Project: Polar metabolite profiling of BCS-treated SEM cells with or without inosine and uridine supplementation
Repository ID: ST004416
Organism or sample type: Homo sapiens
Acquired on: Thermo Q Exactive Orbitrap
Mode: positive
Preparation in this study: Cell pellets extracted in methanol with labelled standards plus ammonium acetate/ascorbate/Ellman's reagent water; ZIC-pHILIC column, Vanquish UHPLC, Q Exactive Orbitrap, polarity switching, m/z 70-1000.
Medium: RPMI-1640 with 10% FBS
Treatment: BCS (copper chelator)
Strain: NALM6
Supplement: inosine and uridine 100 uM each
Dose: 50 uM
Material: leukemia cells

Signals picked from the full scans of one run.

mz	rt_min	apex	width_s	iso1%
148.097	6.67	5.3e5	50	-
257.026	6.67	4.1e5	13	-
239.139	6.67	3.1e5	81	-
256.092	6.67	2.6e5	20	-
152.057	6.67	2.0e5	42	-
345.081	6.67	1.4e5	22	-
745.592	6.67	1.1e5	8	-
795.606	6.67	9.8e4	7	-
172.133	6.69	2.3e5	72	-
149.060	6.69	1.1e5	23	-
149.027	6.71	3.2e5	21	-
227.102	6.71	2.6e5	15	-
147.092	6.71	2.4e5	76	-
379.086	6.71	1.3e5	13	-
125.090	6.71	1.1e5	13	-
161.165	6.71	1.1e5	16	-
186.076	6.73	3.6e5	22	-
281.139	6.73	1.8e5	65	-
472.240	6.73	1.6e5	12	-
245.113	6.73	1.6e5	20	-
274.092	6.73	1.2e5	10	-
333.062	6.73	1.2e5	20	-
570.457	6.73	1.1e5	17	-
81.045	6.73	1.0e5	19	-
279.118	6.75	2.1e5	23	-
151.096	6.75	1.9e5	82	-
380.118	6.75	1.1e5	7	-
344.090	6.77	6.0e5	13	-
279.159	6.79	6.7e5	70	-
307.113	6.79	2.1e5	44	-
154.044	6.79	1.7e5	15	-
140.071	6.79	1.6e5	10	-
123.092	6.79	1.3e5	14	-
548.504	6.79	1.2e5	19	-
185.056	6.83	7.4e5	21	-
362.120	6.83	6.9e5	12	-
137.046	6.83	2.9e5	37	-
270.118	6.83	1.8e5	35	-
361.208	6.83	1.8e5	17	-
144.138	6.83	1.6e5	55	-
305.268	6.83	9.7e4	12	-
285.013	6.84	2.4e5	13	-
688.113	6.84	1.7e5	9	-
238.091	6.84	1.1e5	7	-
400.305	6.84	1.1e5	14	-
203.103	6.86	1.1e6	24	-
173.021	6.86	5.4e5	16	-
194.085	6.86	2.2e5	54	-
212.059	6.86	1.6e5	9	-
428.130	6.86	1.6e5	6	-
387.089	6.86	1.3e5	15	-
413.021	6.86	1.2e5	16	-
138.091	6.86	1.2e5	19	-
393.102	6.86	1.1e5	13	-
815.696	6.86	1.1e5	13	-
174.128	6.86	9.6e4	22	-
116.067	6.88	5.0e5	15	-
98.984	6.88	4.7e5	15	-
248.076	6.88	4.6e5	30	-
130.086	6.88	2.9e5	45	-
366.139	6.88	2.6e5	50	-
322.008	6.88	2.1e5	12	-
413.062	6.88	2.0e5	9	-
332.075	6.88	1.3e5	12	-
378.151	6.88	1.2e5	5	-
814.686	6.88	1.2e5	10	-
344.227	6.88	1.1e5	21	-
366.115	6.90	6.8e5	12	-
324.016	6.90	5.2e5	16	-
192.040	6.90	2.6e5	21	-
137.035	6.90	2.3e5	17	-
138.055	6.90	1.7e5	74	-
187.071	6.90	1.6e5	30	-
454.177	6.90	1.4e5	13	-
350.326	6.90	1.4e5	10	-
216.050	6.90	1.1e5	13	-
147.022	6.90	1.0e5	7	-
438.100	6.92	9.4e5	14	16
167.045	6.92	3.7e5	20	-
329.005	6.92	2.1e5	76	-
744.589	6.92	2.1e5	78	-
116.077	6.92	1.8e5	42	-
830.456	6.92	1.5e5	21	-
365.107	6.92	1.4e5	23	-
386.129	6.92	1.3e5	22	-
315.080	6.92	9.8e4	13	-
325.008	6.94	6.9e5	16	-
300.994	6.94	5.0e5	15	-
164.055	6.94	4.9e5	23	-
305.001	6.94	4.7e5	14	-
298.093	6.94	4.6e5	17	-
213.016	6.94	3.1e5	15	-
813.682	6.94	3.0e5	57	-
155.045	6.94	2.8e5	32	-
259.092	6.94	2.1e5	18	-
217.071	6.94	2.1e5	50	-
84.509	6.94	2.0e5	75	-
164.995	6.94	2.0e5	12	-
311.108	6.94	1.8e5	35	-
244.081	6.94	1.6e5	23	-
